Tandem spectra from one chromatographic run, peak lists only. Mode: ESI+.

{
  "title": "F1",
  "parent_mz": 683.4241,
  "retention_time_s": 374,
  "mz_array": [140.0703,232.0865,289.0267,369.8571,414.2783,476.9344,487.2346,532.3423,535.2578,557.4011,558.3036,616.7772,639.0806,679.4690,680.2704,680.4742,681.2914,683.4308],
  "intensity_array": [0.02,0.02,0.02,0.02,0.02,0.02,0.02,0.02,0.02,0.02,0.02,0.02,0.02,0.03,0.03,0.03,0.02,1.00]
}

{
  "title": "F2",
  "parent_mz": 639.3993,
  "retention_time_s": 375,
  "mz_array": [149.0944,183.0966,203.1344,249.1284,262.1107,287.1427,296.1254,301.1851,336.2902,344.2314,347.1723,360.9323,500.3800,553.2991,563.4614,608.0159,637.4323,639.4087],
  "intensity_array": [0.02,0.02,0.02,0.02,0.02,0.02,0.02,0.02,0.02,0.02,0.02,0.02,0.02,0.02,0.02,0.02,0.02,1.00]
}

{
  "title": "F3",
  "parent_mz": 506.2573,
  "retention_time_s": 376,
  "mz_array": [150.0925,161.0588,164.1045,192.1011,193.1058,196.1435,210.1182,256.8622,270.1597,275.8721,288.9223,397.1057,398.2558,434.2470,436.2194,503.3078,504.2922,506.2616],
  "intensity_array": [0.09,0.09,0.19,0.19,0.10,0.10,0.11,0.10,0.11,0.09,0.09,0.09,0.13,0.09,0.09,0.15,0.09,1.00]
}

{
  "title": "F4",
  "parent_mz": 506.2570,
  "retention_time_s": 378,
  "mz_array": [97.0630,107.0892,164.1055,165.1104,166.0857,174.0937,188.0661,192.1022,221.1387,320.0413,381.1779,426.2999,435.2448,448.3101,449.7882,454.2653,463.0718,506.2633],
  "intensity_array": [0.01,0.01,0.06,0.02,0.02,0.02,0.02,0.07,0.01,0.01,0.02,0.01,0.02,0.02,0.02,0.01,0.01,1.00]
}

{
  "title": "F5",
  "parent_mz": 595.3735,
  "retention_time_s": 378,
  "mz_array": [155.0611,171.0607,188.0640,211.8817,227.1159,281.1703,336.2466,392.8734,392.9366,397.2449,460.8986,469.2470,474.1558,504.3328,509.2613,541.3316,565.2586,595.3793],
  "intensity_array": [0.03,0.03,0.03,0.02,0.04,0.03,0.03,0.02,0.03,0.03,0.03,0.04,0.03,0.03,0.03,0.03,0.03,1.00]
}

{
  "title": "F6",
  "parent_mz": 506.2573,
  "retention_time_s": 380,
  "mz_array": [164.1047,165.9812,177.0554,192.1003,193.1035,210.1239,233.1759,289.1866,304.9031,311.1033,361.8521,381.1842,398.2691,435.2239,439.3890,504.2436,504.3297,506.2648],
  "intensity_array": [0.03,0.01,0.01,0.04,0.01,0.01,0.01,0.01,0.01,0.01,0.01,0.01,0.01,0.01,0.01,0.01,0.01,1.00]
}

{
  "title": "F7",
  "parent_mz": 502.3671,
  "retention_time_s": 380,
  "mz_array": [121.0590,133.0632,151.0574,162.0887,164.1014,165.9966,174.0754,179.0686,185.1196,192.1004,226.9570,285.0485,320.1838,327.2131,381.1469,434.2392,453.2563,470.2825],
  "intensity_array": [0.32,0.30,0.39,0.34,1.00,0.34,0.35,0.43,0.43,0.68,0.32,0.31,0.42,0.37,0.31,0.58,0.38,0.32]
}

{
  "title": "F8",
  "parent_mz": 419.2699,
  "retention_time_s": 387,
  "mz_array": [111.0272,112.0467,170.9855,207.1258,208.1468,248.7176,257.0989,276.7760,287.0990,300.9115,307.1703,333.1651,370.8736,379.9980,417.2344,419.2753],
  "intensity_array": [0.05,0.03,0.03,0.05,0.05,0.03,0.05,0.03,0.05,0.04,0.03,0.03,0.04,0.03,0.04,1.00]
}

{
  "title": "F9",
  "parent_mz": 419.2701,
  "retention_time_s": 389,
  "mz_array": [127.1473,137.8887,142.0589,158.9594,200.9790,233.8331,248.1716,253.9554,288.9161,305.2093,336.9883,339.1878,344.2320,350.8885,379.8427,416.2672,417.2560,419.2753],
  "intensity_array": [0.02,0.03,0.03,0.02,0.03,0.02,0.03,0.02,0.02,0.02,0.02,0.02,0.02,0.03,0.03,0.02,0.02,1.00]
}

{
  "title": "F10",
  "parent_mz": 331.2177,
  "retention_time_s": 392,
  "mz_array": [132.9897,147.0867,158.9592,173.9809,194.1113,199.1068,208.1465,220.1454,226.9420,256.2663,265.1422,289.1493,297.8991,314.1932,329.0735,329.1993,329.2429,331.2219],
  "intensity_array": [0.05,0.06,0.05,0.06,0.06,0.06,0.06,0.06,0.07,0.06,0.06,0.05,0.06,0.06,0.12,0.08,0.73,1.00]
}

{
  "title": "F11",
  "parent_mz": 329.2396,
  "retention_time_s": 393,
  "mz_array": [170.2050,175.0822,180.1779,181.1544,219.1685,222.1309,260.9259,263.9471,264.9828,285.0109,286.1545,286.3105,296.6802,298.3143,310.2922,311.1588,327.2271,329.2428],
  "intensity_array": [0.07,0.07,0.07,0.06,0.08,0.07,0.07,0.09,0.06,0.08,0.06,0.12,0.10,0.09,0.09,0.09,0.08,1.00]
}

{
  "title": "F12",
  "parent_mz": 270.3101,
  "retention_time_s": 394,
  "mz_array": [117.9215,131.0387,133.9828,158.9564,167.9173,191.0891,192.9397,197.1089,221.2804,225.2218,229.2260,230.9469,238.1281,242.1501,244.9767,255.2536,270.3126],
  "intensity_array": [0.07,0.07,0.07,0.07,0.07,0.07,0.08,0.07,0.07,0.09,0.06,0.07,0.07,0.08,0.06,0.06,1.00]
}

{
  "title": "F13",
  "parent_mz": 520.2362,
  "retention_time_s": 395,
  "mz_array": [147.0453,432.2332,500.3705,517.3648,520.2428],
  "intensity_array": [0.01,0.01,0.01,0.01,1.00]
}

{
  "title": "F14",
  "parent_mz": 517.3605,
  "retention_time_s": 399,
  "mz_array": [158.9639,160.1254,196.0847,226.9516,260.0778,281.1865,329.9146,341.0220,344.8959,366.1536,398.0100,412.8537,449.8970,471.1839,485.3062,514.2986,514.8137,517.3677],
  "intensity_array": [0.09,0.10,0.10,0.11,0.10,0.09,0.09,0.08,0.09,0.09,0.08,0.09,0.09,0.11,0.09,0.09,0.13,1.00]
}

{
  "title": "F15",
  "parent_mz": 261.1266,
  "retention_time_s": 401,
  "mz_array": [117.0737,119.0807,151.0572,162.9689,170.0468,179.0817,179.1136,187.0552,218.9713,219.0970,222.9803,241.1756,255.0820,257.9095,259.1143,259.1544,259.2798,261.1291],
  "intensity_array": [0.05,0.06,0.05,0.04,0.06,0.05,0.05,0.05,0.05,0.09,0.06,0.04,0.05,0.04,0.05,0.06,0.15,1.00]
}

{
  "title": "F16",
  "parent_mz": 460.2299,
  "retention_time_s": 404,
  "mz_array": [146.0667,162.9129,165.0896,166.0936,177.1073,179.1028,200.9444,301.2088,319.1368,337.1550,338.1585,339.1518,371.9655,379.1707,407.9144,423.2020,458.2622,460.2324],
  "intensity_array": [0.67,0.05,0.06,0.05,0.08,0.04,0.05,0.04,0.05,1.00,0.27,0.07,0.06,0.07,0.06,0.04,0.05,0.63]
}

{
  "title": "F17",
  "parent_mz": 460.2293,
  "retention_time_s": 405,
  "mz_array": [120.9910,134.0221,145.0946,146.0676,147.0731,204.1029,248.9116,256.0080,337.1541,338.1568,410.3546,416.9325,425.7366,426.7722,440.3528,442.3249,458.2782,460.2341],
  "intensity_array": [0.09,0.07,0.08,1.00,0.19,0.07,0.07,0.07,0.80,0.22,0.07,0.08,0.08,0.10,0.07,0.13,0.11,0.98]
}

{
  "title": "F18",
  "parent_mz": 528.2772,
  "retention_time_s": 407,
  "mz_array": [140.0708,177.1085,226.9542,249.0848,291.1295,309.0882,329.1605,344.9672,379.1951,389.7909,395.1455,424.8919,445.9051,525.2842,526.0531,526.2878,526.5143,528.2846],
  "intensity_array": [0.04,0.03,0.03,0.03,0.03,0.03,0.04,0.03,0.04,0.03,0.03,0.03,0.03,0.06,0.03,0.03,0.03,1.00]
}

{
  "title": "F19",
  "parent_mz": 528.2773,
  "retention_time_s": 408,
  "mz_array": [148.0782,156.9906,233.1731,243.9412,281.0739,298.8793,388.8799,450.3758,457.3041,460.2030,460.9462,475.1991,484.8728,508.0054,509.3611,525.2820,526.2932,528.2852],
  "intensity_array": [0.04,0.05,0.04,0.04,0.04,0.04,0.04,0.04,0.04,0.04,0.05,0.05,0.05,0.04,0.04,0.10,0.04,1.00]
}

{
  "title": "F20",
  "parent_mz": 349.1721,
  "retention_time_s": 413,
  "mz_array": [219.1718,219.7999,231.9041,232.8689,260.2484,270.3104,347.1884,347.2575,349.1768],
  "intensity_array": [0.04,0.06,0.04,0.04,0.04,0.05,0.04,0.03,1.00]
}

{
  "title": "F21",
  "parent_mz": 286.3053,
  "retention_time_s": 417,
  "mz_array": [116.0534,135.1090,159.0298,165.1261,173.0164,175.1119,217.1146,224.9350,230.0987,233.9246,243.1276,244.1280,264.2037,267.1559,268.2599,268.2992,284.2923,284.3299],
  "intensity_array": [0.11,0.10,0.10,0.10,0.11,0.12,0.10,0.10,0.12,0.12,0.10,0.12,0.13,0.11,0.10,0.12,0.42,1.00]
}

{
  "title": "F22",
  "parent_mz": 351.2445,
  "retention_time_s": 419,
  "mz_array": [133.1045,145.0108,166.0863,226.9570,253.0678,263.0397,265.1875,277.1068,282.9005,293.1227,293.2658,308.2697,313.2961,348.2850,348.6549,349.1781,349.2876,351.2496],
  "intensity_array": [0.06,0.06,0.09,0.07,0.07,0.08,0.07,0.06,0.06,0.07,0.06,0.06,0.06,0.16,0.06,1.00,0.16,0.85]
}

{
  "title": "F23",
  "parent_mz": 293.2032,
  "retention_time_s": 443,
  "mz_array": [102.0914,149.0241,158.0794,160.1315,161.1371,166.1708,169.0335,177.1029,204.0091,226.9597,231.0681,253.1277,265.9268,267.9038,272.1754,275.2377,291.1921,291.2364],
  "intensity_array": [0.25,0.44,0.23,1.00,0.20,0.19,0.23,0.28,0.18,0.37,0.23,0.24,0.21,0.25,0.26,0.25,0.27,0.34]
}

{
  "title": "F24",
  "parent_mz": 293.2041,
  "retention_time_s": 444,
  "mz_array": [80.9890,112.0762,140.1038,158.9667,159.9697,160.1307,170.9516,181.1014,182.0266,226.9491,231.1715,236.9049,249.9841,273.1891,291.1537,291.1914,291.2348,291.2586],
  "intensity_array": [0.26,0.30,0.28,0.39,0.37,1.00,0.24,0.24,0.33,0.37,0.30,0.38,0.26,0.29,0.29,0.83,0.31,0.29]
}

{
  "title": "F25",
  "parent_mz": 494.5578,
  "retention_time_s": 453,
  "mz_array": [127.9990,149.0652,178.0125,242.2810,250.1125,287.1487,288.9245,356.9255,380.8354,398.1969,417.8432,426.0404,430.8730,465.3268,491.2954,492.2975,492.7952,494.5635],
  "intensity_array": [0.06,0.08,0.07,0.06,0.07,0.06,0.16,0.07,0.06,0.06,0.06,0.06,0.07,0.07,0.14,0.09,0.06,1.00]
}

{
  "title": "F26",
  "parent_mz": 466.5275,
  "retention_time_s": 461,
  "mz_array": [99.8754,123.1174,139.1182,173.0814,243.9501,265.9686,283.9538,299.1713,327.9348,382.8466,420.0027,435.2390,445.0433,449.2099,463.2953,463.7846,464.2802,466.5329],
  "intensity_array": [0.05,0.05,0.06,0.05,0.05,0.06,0.07,0.05,0.10,0.05,0.05,0.06,0.06,0.05,0.10,0.05,0.11,1.00]
}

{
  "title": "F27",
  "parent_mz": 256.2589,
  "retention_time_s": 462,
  "mz_array": [102.0914,113.1340,121.9891,144.1395,147.0792,151.1134,168.9894,187.1886,195.1328,197.9118,202.1200,232.9203,239.1476,254.0846,254.1356,256.2623],
  "intensity_array": [0.03,0.04,0.03,0.03,0.04,0.04,0.03,0.04,0.03,0.04,0.04,0.04,0.04,0.04,0.03,1.00]
}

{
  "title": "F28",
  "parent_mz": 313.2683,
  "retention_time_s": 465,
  "mz_array": [52.0478,54.0453,106.9542,107.9652,144.0341,232.8895,239.2359,240.2374,252.1338,255.1705,257.2442,266.2021,271.9055,295.1869,311.1658,311.2230,311.2539,313.2719],
  "intensity_array": [0.05,0.05,0.05,0.05,0.06,0.05,0.08,0.11,0.05,0.05,0.13,0.05,0.06,0.06,0.08,0.06,0.05,1.00]
}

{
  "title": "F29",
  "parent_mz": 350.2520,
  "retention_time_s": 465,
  "mz_array": [111.1127,112.0274,132.0018,160.8286,206.0806,223.0500,231.1415,239.2316,240.1376,281.8908,285.2861,295.1979,296.1888,297.2079,312.1211,313.1988,331.2097,350.2566],
  "intensity_array": [0.09,0.09,0.08,0.10,0.08,0.09,0.39,0.15,0.09,0.08,0.08,0.15,0.14,0.07,0.08,0.08,0.08,1.00]
}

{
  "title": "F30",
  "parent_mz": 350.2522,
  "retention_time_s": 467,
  "mz_array": [111.0814,112.0244,112.9922,131.0001,133.0147,151.1501,223.0426,231.1432,236.2920,252.1658,262.0912,295.1839,296.1937,301.7378,313.2064,313.2704,314.2985,350.2546],
  "intensity_array": [0.08,0.13,0.08,0.07,0.07,0.07,0.07,0.32,0.07,0.08,0.07,0.11,0.09,0.07,0.13,0.10,0.07,1.00]
}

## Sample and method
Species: Cyanobacteria
Instrument: maXis
Preparation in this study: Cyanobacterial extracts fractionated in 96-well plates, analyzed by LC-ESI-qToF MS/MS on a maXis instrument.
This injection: method: LC-ESI-qToF MS/MS, maXis
Title: Cyanobacteria
